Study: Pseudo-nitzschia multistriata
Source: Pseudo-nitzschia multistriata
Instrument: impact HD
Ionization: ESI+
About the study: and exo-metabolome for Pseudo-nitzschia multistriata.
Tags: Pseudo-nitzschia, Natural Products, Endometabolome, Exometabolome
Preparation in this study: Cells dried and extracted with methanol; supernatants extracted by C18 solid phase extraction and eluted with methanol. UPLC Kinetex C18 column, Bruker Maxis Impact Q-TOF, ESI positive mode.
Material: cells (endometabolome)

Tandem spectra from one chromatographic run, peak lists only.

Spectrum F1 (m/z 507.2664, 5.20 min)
Abundant (>30%): 429.311, 194.976, 313.258 | Less abundant (5-30%): 430.316, 176.963, 507.265, 314.261, 505.251, 269.021, 415.214, 312.247 | Low abundance (<5%): 195.980, 311.244, 95.042, 505.332, 192.959, 433.225, 148.955, 123.041, 431.315, 431.211, 193.057

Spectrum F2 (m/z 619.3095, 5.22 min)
Abundant (>30%): 619.310 | Less abundant (5-30%): 540.005, 477.981, 558.017 | Low abundance (<5%): 499.356, 475.989, 455.978, 393.961, 415.963, 413.972, 331.938, 541.003, 500.360, 457.976, 329.142, 617.319, 351.943, 289.923, 395.958, 476.987, 478.958, 353.941

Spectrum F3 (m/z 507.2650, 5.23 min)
Abundant (>30%): 194.976, 313.259, 429.311 | Less abundant (5-30%): 507.264, 176.964, 314.263, 311.242, 505.254, 430.313, 505.322, 269.021 | Low abundance (<5%): 95.043, 192.962, 415.212, 489.251, 434.226, 109.061, 353.259, 257.228, 195.978, 433.224, 223.070

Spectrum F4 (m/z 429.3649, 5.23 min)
Abundant (>30%): 165.061 | Less abundant (5-30%): 191.079, 163.080, 205.097, 177.063, 166.064, 429.366, 149.062, 233.130, 164.039, 181.055, 137.062, 135.046, 176.053 | Low abundance (<5%): 171.087, 173.049, 190.071, 179.077, 159.087, 164.083, 255.139, 255.094

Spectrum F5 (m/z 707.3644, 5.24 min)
Abundant (>30%): 707.364 | Less abundant (5-30%): 705.400 | Low abundance (<5%): 587.413, 645.380, 605.420, 606.428, 184.045, 607.409, 646.387, 163.981, 521.449, 291.139, 473.337, 663.453, 704.524

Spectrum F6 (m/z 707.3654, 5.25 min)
Abundant (>30%): 707.365 | Less abundant (5-30%): 705.403 | Low abundance (<5%): 645.377, 587.413, 593.281, 646.383, 533.258, 184.044, 605.419, 607.430, 163.976, 588.418, 594.277, 607.387, 551.326, 569.447, 495.263, 521.460

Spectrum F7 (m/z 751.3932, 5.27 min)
Abundant (>30%): 751.393, 184.045 | Less abundant (5-30%): 749.522 | Low abundance (<5%): 185.048, 651.454, 146.948, 631.441, 493.274, 749.422, 649.448, 497.306, 691.437, 545.447, 494.276, 88.068, 650.454, 568.436

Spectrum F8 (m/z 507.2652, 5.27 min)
Abundant (>30%): 194.976, 313.259, 507.266, 176.964 | Less abundant (5-30%): 311.244, 314.261, 505.250, 269.019, 429.311, 195.982, 415.211, 433.227, 413.197 | Low abundance (<5%): 489.254, 109.061, 257.230, 149.099, 312.246, 434.220, 83.039, 275.238, 403.236

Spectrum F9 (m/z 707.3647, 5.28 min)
Abundant (>30%): 707.365 | Less abundant (5-30%): 705.401 | Low abundance (<5%): 587.412, 607.426, 645.385, 184.045, 705.514, 593.273, 588.411, 163.974, 547.466, 606.423, 646.379, 230.117, 594.277, 387.187, 569.459, 534.250, 663.452, 533.254

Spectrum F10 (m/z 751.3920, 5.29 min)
Abundant (>30%): 751.393 | Less abundant (5-30%): 184.044 | Low abundance (<5%): 146.949, 651.458, 749.515, 649.455, 313.260, 567.434, 650.454, 631.445, 88.068, 86.051, 185.047, 652.456, 749.416, 194.975, 545.451, 632.441, 691.436, 692.445, 568.440, 493.273

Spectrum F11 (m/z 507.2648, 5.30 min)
Abundant (>30%): 194.976, 313.259, 176.964, 507.264 | Less abundant (5-30%): 311.241, 505.247, 314.260, 269.020, 415.214, 109.061, 192.961, 489.250 | Low abundance (<5%): 95.043, 416.216, 135.080, 433.233, 124.049, 123.005, 239.215, 487.240, 335.171, 121.064

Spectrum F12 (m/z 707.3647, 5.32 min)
Abundant (>30%): 707.365 | Low abundance (<5%): 705.396, 587.409, 521.455, 588.409, 184.046, 547.472, 607.426, 278.175, 495.264, 230.115, 607.381, 166.068, 123.043, 705.513, 605.437, 608.423, 165.060, 179.035, 311.245, 569.445, 365.179

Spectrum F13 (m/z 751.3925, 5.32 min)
Abundant (>30%): 751.393, 184.045 | Less abundant (5-30%): 146.947 | Low abundance (<5%): 567.438, 650.460, 749.522, 691.432, 185.048, 631.442, 88.068, 545.453, 651.462, 749.421, 86.053, 748.426, 546.454, 278.169, 568.444, 370.178, 521.450

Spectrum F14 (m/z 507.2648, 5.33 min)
Abundant (>30%): 194.977, 313.258, 507.262, 176.963 | Less abundant (5-30%): 314.262, 415.213, 505.317, 311.241, 269.021, 505.253, 433.224, 489.250, 109.061, 123.004 | Low abundance (<5%): 167.039, 249.086, 237.087, 115.036, 239.216, 312.247, 114.996, 137.022

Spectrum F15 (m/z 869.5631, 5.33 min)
Abundant (>30%): 593.275, 869.563, 594.278, 592.267 | Less abundant (5-30%): 533.253, 595.282 | Low abundance (<5%): 534.257, 591.260

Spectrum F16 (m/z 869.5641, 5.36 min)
Abundant (>30%): 593.275, 869.563, 594.277, 592.265 | Less abundant (5-30%): 591.256, 533.250, 534.253, 595.274 | Low abundance (<5%): 529.248, 237.085, 865.639, 217.095, 596.282, 459.213, 311.245, 209.054, 469.234

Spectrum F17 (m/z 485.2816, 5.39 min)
Abundant (>30%): 313.258 | Less abundant (5-30%): 314.262, 154.979, 311.242 | Low abundance (<5%): 123.081, 237.088, 257.232, 239.216, 98.941, 172.991, 95.042, 81.023, 238.091, 97.057, 195.070, 295.136, 111.077, 449.261, 223.067, 83.041, 122.058, 279.142

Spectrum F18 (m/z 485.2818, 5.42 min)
Abundant (>30%): 313.259 | Less abundant (5-30%): 314.262, 154.978, 311.244, 98.943, 109.060 | Low abundance (<5%): 239.214, 172.992, 257.223, 237.091, 483.252, 83.041, 85.056, 483.371, 123.041, 482.271, 311.139, 312.248, 315.265, 95.043, 123.079, 179.040

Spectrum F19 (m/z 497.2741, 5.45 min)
Abundant (>30%): 497.274, 441.206 | Less abundant (5-30%): 495.256, 123.042, 181.054, 437.199, 442.220, 351.167, 251.104, 337.145, 267.099, 235.111 | Low abundance (<5%): 494.252, 311.241, 95.043, 123.001, 237.087, 495.217, 223.070, 385.141, 253.086, 184.047

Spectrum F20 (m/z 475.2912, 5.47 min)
Abundant (>30%): 251.026, 307.093, 363.160 | Less abundant (5-30%): 308.098, 364.162, 252.029, 419.227 | Low abundance (<5%): 365.167, 473.339, 147.085, 174.986, 309.104, 253.034, 123.002, 381.168, 269.039

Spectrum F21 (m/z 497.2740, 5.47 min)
Abundant (>30%): 497.275, 441.207 | Less abundant (5-30%): 123.005, 442.209, 237.083, 195.069, 437.195 | Low abundance (<5%): 124.048, 495.252, 251.105, 137.022, 211.073, 181.052, 209.055, 195.107, 221.095, 223.068, 307.135, 385.137, 437.248, 237.116, 293.161

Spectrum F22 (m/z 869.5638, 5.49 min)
Abundant (>30%): 869.563, 591.259 | Less abundant (5-30%): 592.262, 593.267 | Low abundance (<5%): 594.277

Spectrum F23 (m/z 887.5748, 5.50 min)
Abundant (>30%): 591.259, 609.269, 592.262 | Less abundant (5-30%): 610.274, 608.261, 887.576, 531.238, 549.245, 559.233, 593.264, 869.566, 870.565, 532.241 | Low abundance (<5%): 611.273, 548.236, 550.250, 560.233, 590.253, 515.241

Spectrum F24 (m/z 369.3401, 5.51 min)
Abundant (>30%): 147.083, 161.101, 135.082, 369.341, 109.061, 133.066 | Less abundant (5-30%): 175.119, 107.045, 95.042, 149.100, 215.156, 105.030, 121.063, 119.048, 123.078, 201.138, 81.023, 162.105, 163.115, 173.102, 148.087, 243.187

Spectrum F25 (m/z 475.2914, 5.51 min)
Abundant (>30%): 251.026, 307.094, 363.160 | Less abundant (5-30%): 252.029, 308.096, 364.162, 147.084, 123.004 | Low abundance (<5%): 113.020, 419.225, 270.037

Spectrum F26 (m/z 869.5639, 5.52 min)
Abundant (>30%): 869.564, 591.259 | Less abundant (5-30%): 592.261, 593.268, 531.240 | Low abundance (<5%): 319.136, 594.286

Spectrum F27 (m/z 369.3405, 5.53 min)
Abundant (>30%): 147.083, 161.102, 135.081, 175.119, 109.062, 107.045 | Less abundant (5-30%): 369.342, 105.029, 95.043, 121.063, 149.099, 133.066, 201.139, 119.047, 123.078, 93.026, 148.086, 81.024, 287.254, 159.086, 215.155, 189.139

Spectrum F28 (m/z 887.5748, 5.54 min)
Abundant (>30%): 591.259, 609.270, 592.263 | Less abundant (5-30%): 887.576, 610.274, 608.264, 869.564, 531.237, 593.265, 549.246, 559.231, 870.567 | Low abundance (<5%): 611.277, 532.239, 560.236, 548.240, 550.250, 590.252

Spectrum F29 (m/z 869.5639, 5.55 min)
Abundant (>30%): 869.565, 591.259 | Less abundant (5-30%): 592.264, 593.271 | Low abundance (<5%): 594.275, 531.233

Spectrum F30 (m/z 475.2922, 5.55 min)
Abundant (>30%): 307.094, 251.026, 363.160 | Less abundant (5-30%): 364.165, 308.099, 252.029, 473.334, 419.226 | Low abundance (<5%): 313.260, 325.105, 197.053, 147.084, 348.124, 269.041, 473.403, 365.168, 121.062, 237.086, 404.186, 253.035, 236.995, 153.024

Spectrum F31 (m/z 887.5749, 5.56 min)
Abundant (>30%): 591.259, 609.269, 592.262 | Less abundant (5-30%): 887.574, 610.274, 608.263, 531.236, 559.231, 869.564, 549.247, 593.265, 870.568 | Low abundance (<5%): 532.239, 611.277, 548.238, 560.233, 550.252, 590.252

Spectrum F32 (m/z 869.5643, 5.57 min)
Abundant (>30%): 869.562, 591.258 | Less abundant (5-30%): 592.262, 593.267 | Low abundance (<5%): 594.276, 533.247, 532.243, 629.415, 197.056, 531.227

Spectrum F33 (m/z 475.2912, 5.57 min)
Abundant (>30%): 251.026, 307.095, 363.159 | Less abundant (5-30%): 364.164, 308.099, 252.029, 473.337, 325.104, 419.222, 313.259, 123.004, 197.050 | Low abundance (<5%): 123.078, 255.103, 253.038, 111.003, 139.039, 417.263, 183.036, 123.041, 173.045, 137.064

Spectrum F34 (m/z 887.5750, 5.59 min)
Abundant (>30%): 591.259, 609.269, 592.262 | Less abundant (5-30%): 887.575, 610.273, 608.262, 531.235, 559.232, 549.246, 869.563, 593.264, 870.565 | Low abundance (<5%): 532.239, 548.238, 611.276, 560.234, 550.250, 590.252

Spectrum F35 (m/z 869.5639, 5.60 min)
Abundant (>30%): 869.565, 591.258 | Less abundant (5-30%): 592.262, 593.269 | Low abundance (<5%): 594.280, 531.236, 533.257, 645.422, 265.110

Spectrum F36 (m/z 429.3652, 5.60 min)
Abundant (>30%): 165.060 | Less abundant (5-30%): 191.079, 177.062, 163.080, 149.063, 205.097, 427.201, 429.363, 166.063, 175.083, 219.113, 233.132, 137.061 | Low abundance (<5%): 187.084, 109.061, 159.085, 135.046, 201.100, 206.102, 247.150, 303.218, 192.082

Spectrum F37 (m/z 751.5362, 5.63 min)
Abundant (>30%): 751.536 | Less abundant (5-30%): 495.288, 497.303, 184.045 | Low abundance (<5%): 496.295, 146.949, 567.434, 311.245, 498.307, 691.427, 313.257, 692.431, 568.441, 749.408, 545.447, 473.309, 237.202, 185.045, 693.448, 475.319, 239.214, 135.081

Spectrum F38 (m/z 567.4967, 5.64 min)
Abundant (>30%): 313.258, 311.243, 121.062 | Less abundant (5-30%): 549.488, 123.079, 550.492, 282.259, 310.296, 314.263, 95.043, 205.133, 133.067, 197.108, 312.245, 239.215, 81.024, 257.230, 119.046, 157.071, 107.044, 171.089, 109.061

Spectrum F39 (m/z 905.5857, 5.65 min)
Abundant (>30%): 631.253, 632.254 | Less abundant (5-30%): 905.586, 555.236, 627.281, 537.223, 613.243, 581.210, 626.275, 623.290, 587.264, 903.572, 628.289, 567.253, 608.254, 625.260, 609.268, 624.292, 538.228, 591.264, 902.592, 588.272

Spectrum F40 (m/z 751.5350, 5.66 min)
Abundant (>30%): 751.539, 184.046, 146.948, 567.435 | Less abundant (5-30%): 568.441, 495.288, 691.434, 497.301, 545.452, 88.068, 185.049, 692.438, 498.304, 313.260, 749.408, 409.193, 86.053, 546.467 | Low abundance (<5%): 749.551, 251.105, 496.290, 693.445

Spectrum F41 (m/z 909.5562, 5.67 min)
Abundant (>30%): 631.253, 909.557, 632.255, 623.287 | Less abundant (5-30%): 555.234, 537.223, 613.241, 587.265, 624.288, 538.224, 581.215, 907.515, 556.237, 633.261, 614.240, 625.283 | Low abundance (<5%): 571.236, 582.224, 588.261, 569.251, 511.240, 599.232

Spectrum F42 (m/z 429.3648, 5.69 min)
Abundant (>30%): 165.060 | Less abundant (5-30%): 191.079, 163.081, 205.097, 149.062, 177.062, 219.114, 166.063, 429.366, 175.082 | Low abundance (<5%): 137.061, 173.103, 233.134, 135.045, 159.085, 109.061, 139.041, 177.098, 95.043, 206.099, 204.087, 178.065

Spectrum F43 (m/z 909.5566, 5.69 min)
Abundant (>30%): 631.254, 909.557, 632.257 | Less abundant (5-30%): 537.222, 555.232, 613.243, 623.291, 581.215, 587.257, 556.240, 624.290, 588.266, 538.224, 633.255, 905.539, 582.212, 906.538, 614.247 | Low abundance (<5%): 809.555, 627.281, 810.568, 907.509

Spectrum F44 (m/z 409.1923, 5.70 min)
Abundant (>30%): 409.190 | Less abundant (5-30%): 407.187, 407.227, 291.141 | Low abundance (<5%): 177.060, 237.086, 267.117, 209.063, 221.089, 159.047, 223.074, 124.050, 121.066, 251.065, 349.189, 193.050, 406.258, 293.120, 281.118

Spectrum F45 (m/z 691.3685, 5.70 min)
Abundant (>30%): 691.369 | Less abundant (5-30%): 519.440, 521.458 | Low abundance (<5%): 520.440, 571.418, 123.079, 689.525, 137.024, 237.086, 547.463, 572.421, 211.182, 325.150, 548.472, 235.187, 179.035, 522.451, 688.458, 137.103, 255.102, 135.079, 457.343

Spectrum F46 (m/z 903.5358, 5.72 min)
Abundant (>30%): 903.533, 591.261 | Less abundant (5-30%): 627.281, 575.263, 609.270, 592.262, 593.269, 610.270, 901.554, 628.283, 843.511, 883.533, 626.272, 608.265 | Low abundance (<5%): 884.543, 576.267, 594.273, 809.571, 625.266, 515.244, 885.562, 311.242

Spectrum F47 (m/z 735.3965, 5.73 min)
Abundant (>30%): 735.398 | Less abundant (5-30%): 184.045 | Low abundance (<5%): 547.468, 198.947, 194.976, 635.468, 732.564, 733.544, 733.429, 197.050, 615.442, 123.005, 733.490, 545.454, 633.458, 351.171, 185.047, 597.486, 109.061, 237.084, 164.085, 409.194

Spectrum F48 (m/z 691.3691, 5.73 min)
Abundant (>30%): 691.369 | Less abundant (5-30%): 519.435, 521.450 | Low abundance (<5%): 520.439, 571.419, 547.470, 689.524, 572.416, 522.456, 311.242, 95.045, 211.181, 387.180, 313.265, 309.229, 135.080, 123.078, 181.052, 501.368, 375.247, 97.023, 589.432

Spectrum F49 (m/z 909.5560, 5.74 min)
Abundant (>30%): 631.253, 909.556, 632.254 | Less abundant (5-30%): 627.280, 906.541, 538.230, 537.218, 587.264, 613.245, 555.236, 581.213, 628.288, 905.539, 809.566, 556.235, 633.256, 810.565, 626.276, 614.247, 588.258, 907.584, 137.024

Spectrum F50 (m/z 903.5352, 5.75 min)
Abundant (>30%): 903.533 | Less abundant (5-30%): 593.273, 575.262 | Low abundance (<5%): 843.514, 311.244, 627.279, 591.251, 592.260, 869.530, 594.276, 809.569, 901.560, 609.267, 844.503, 626.270, 625.269, 883.556, 576.269, 533.253, 631.246, 870.535, 667.321

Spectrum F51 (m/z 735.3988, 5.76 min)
Abundant (>30%): 735.395, 184.045 | Less abundant (5-30%): 547.467, 194.976 | Low abundance (<5%): 198.948, 732.552, 545.450, 733.463, 733.560, 185.046, 385.176, 548.464, 329.146, 121.064, 563.455, 733.380, 115.038, 127.078, 137.020, 337.149, 159.085, 297.152

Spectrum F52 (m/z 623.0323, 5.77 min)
Abundant (>30%): 623.031, 540.003, 545.401, 477.984 | Less abundant (5-30%): 558.015, 475.987, 455.981, 393.963, 541.003, 546.402, 415.963, 413.970, 331.940, 289.927, 351.946, 333.934, 621.419, 457.978 | Low abundance (<5%): 269.917, 495.996, 287.933, 478.986

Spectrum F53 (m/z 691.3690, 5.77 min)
Abundant (>30%): 691.368, 519.437 | Less abundant (5-30%): 521.450, 520.448, 689.522, 522.450, 547.462, 278.172 | Low abundance (<5%): 235.182, 135.078, 211.184, 121.064, 688.500, 95.042, 689.372, 169.059, 689.444, 689.301, 285.227, 85.057, 107.046, 195.077

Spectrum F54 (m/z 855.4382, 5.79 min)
Abundant (>30%): 629.419, 630.420 | Less abundant (5-30%): 631.423, 399.242, 855.439, 853.478, 345.190 | Low abundance (<5%): 184.045, 230.969, 781.513, 400.243, 327.180, 571.217, 325.198, 572.215, 625.269

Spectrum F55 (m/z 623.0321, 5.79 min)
Abundant (>30%): 623.031, 540.003, 477.984, 558.014, 545.399 | Less abundant (5-30%): 455.982, 475.987, 393.961, 413.968, 541.006, 415.965, 331.940, 351.948, 289.927, 546.402, 457.974, 353.942, 373.954, 621.417 | Low abundance (<5%): 287.930, 478.983, 352.934

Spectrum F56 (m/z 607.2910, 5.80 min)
Abundant (>30%): 607.291, 547.266 | Less abundant (5-30%): 548.271 | Low abundance (<5%): 604.316, 462.224, 323.131, 267.100, 549.274, 565.267, 460.209, 520.276, 124.052, 179.039, 309.148, 153.021, 163.113, 94.021, 105.027, 519.243, 193.054, 605.412, 132.104

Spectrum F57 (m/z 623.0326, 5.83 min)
Abundant (>30%): 623.032, 540.003, 477.982 | Less abundant (5-30%): 558.015, 475.987, 545.398, 393.960, 415.967, 455.980, 541.007, 413.967, 331.939, 145.066, 351.949, 460.364, 121.063, 133.065, 559.015, 546.403, 171.088 | Low abundance (<5%): 147.084, 131.048

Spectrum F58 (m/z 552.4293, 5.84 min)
Abundant (>30%): 119.047, 171.086, 550.626, 157.069, 145.067, 133.066, 121.063, 159.085, 147.083, 209.106, 95.043, 211.121, 107.044, 187.124, 105.028, 197.106, 183.088, 185.103, 195.090, 177.135, 199.122, 131.048

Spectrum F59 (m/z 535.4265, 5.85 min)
Abundant (>30%): 363.162, 307.095, 457.345, 251.026, 282.262, 147.083 | Less abundant (5-30%): 121.063, 133.063, 364.163, 419.226, 145.066, 497.273, 119.049, 123.079, 107.044, 177.135, 93.026, 105.027, 159.087, 95.044, 175.117, 203.154

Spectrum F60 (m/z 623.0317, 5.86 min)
Abundant (>30%): 623.031, 540.003, 558.014 | Less abundant (5-30%): 477.981, 475.987, 393.959, 455.979, 331.940, 413.966, 545.402, 541.006, 415.965, 351.948 | Low abundance (<5%): 329.949, 457.972, 290.907, 373.952, 289.927, 395.958, 204.950, 333.939, 391.968

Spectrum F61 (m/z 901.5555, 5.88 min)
Abundant (>30%): 575.264, 576.266, 515.241 | Less abundant (5-30%): 516.245, 901.554, 883.549, 473.227, 577.272, 547.268, 885.558 | Low abundance (<5%): 459.211, 487.244, 625.266, 474.237, 548.273, 609.266, 884.546, 626.274, 898.497, 517.254, 886.549

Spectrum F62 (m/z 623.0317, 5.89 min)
Abundant (>30%): 623.032, 540.002, 477.985, 558.013 | Less abundant (5-30%): 475.987, 455.979, 393.958, 415.963, 413.966, 351.948, 545.396, 541.005, 331.940, 289.925, 457.976, 353.942, 478.980 | Low abundance (<5%): 274.915, 559.020, 621.435

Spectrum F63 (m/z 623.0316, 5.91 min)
Abundant (>30%): 623.031, 540.003, 558.014 | Less abundant (5-30%): 477.981, 455.981, 475.987, 393.958, 541.007, 413.971, 331.940, 415.965, 351.946, 395.955, 559.016, 478.991 | Low abundance (<5%): 289.926, 290.909, 352.932, 391.966, 291.923
